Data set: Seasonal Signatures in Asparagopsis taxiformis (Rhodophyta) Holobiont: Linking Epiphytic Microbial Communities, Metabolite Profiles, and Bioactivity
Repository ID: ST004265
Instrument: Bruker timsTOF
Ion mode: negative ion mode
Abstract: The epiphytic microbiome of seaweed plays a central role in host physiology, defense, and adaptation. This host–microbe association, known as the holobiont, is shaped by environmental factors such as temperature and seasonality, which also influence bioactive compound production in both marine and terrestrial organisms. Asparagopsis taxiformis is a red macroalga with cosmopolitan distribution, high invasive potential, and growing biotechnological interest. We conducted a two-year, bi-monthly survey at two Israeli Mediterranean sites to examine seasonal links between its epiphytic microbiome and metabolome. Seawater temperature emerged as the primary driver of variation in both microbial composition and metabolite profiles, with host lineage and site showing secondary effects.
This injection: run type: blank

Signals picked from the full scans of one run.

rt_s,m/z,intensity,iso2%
811,540.8160,1.4e3,-
811,375.8701,1.2e3,-
812,306.8982,1.4e3,-
814,384.8769,1.4e3,-
815,134.9733,1.6e3,-
816,381.8697,1.6e3,-
816,262.9082,1.2e3,-
816,246.9312,1.2e3,-
816,410.8270,1.1e3,-
817,470.8393,1.5e3,-
818,425.8464,1.6e3,-
818,246.9428,1.5e3,-
818,556.8033,1.3e3,-
819,408.8564,1.6e3,-
819,401.8718,1.5e3,-
823,447.0088,1.6e3,-
823,578.9525,1.6e3,-
823,343.0637,1.4e3,-
823,389.0067,1.1e3,-
827,145.9708,1.4e3,-
828,306.8983,1.4e3,-
829,401.8714,1.5e3,-
829,408.8566,1.4e3,-
830,556.7969,1.3e3,-
830,217.0035,1.1e3,-
831,397.8603,1.2e3,-
833,450.8259,1.3e3,-
843,178.9033,1.5e3,-
843,116.9616,1.3e3,-
849,248.8959,1.5e3,-
862,686.3094,1.4e3,-
862,680.6215,1.3e3,-
863,535.2130,1.4e3,-
864,617.4829,1.4e3,-
864,134.8949,1.2e3,-
865,678.5536,1.3e3,-
866,343.2679,1.5e3,-
866,367.1654,1.3e3,-
867,495.3688,1.3e3,-
869,716.5967,1.1e3,-
870,449.2949,1.6e3,-
870,213.1869,1.5e3,-
870,679.5490,1.4e3,-
872,587.3407,1.3e3,-
872,134.8948,1.2e3,-
874,658.2782,1.4e3,-
876,545.4585,1.3e3,-
880,221.0675,1.5e3,-
880,535.2133,1.3e3,-
883,368.8375,1.3e3,-
885,118.9424,1.3e3,-
886,248.8959,1.6e3,-
891,354.8599,1.4e3,-
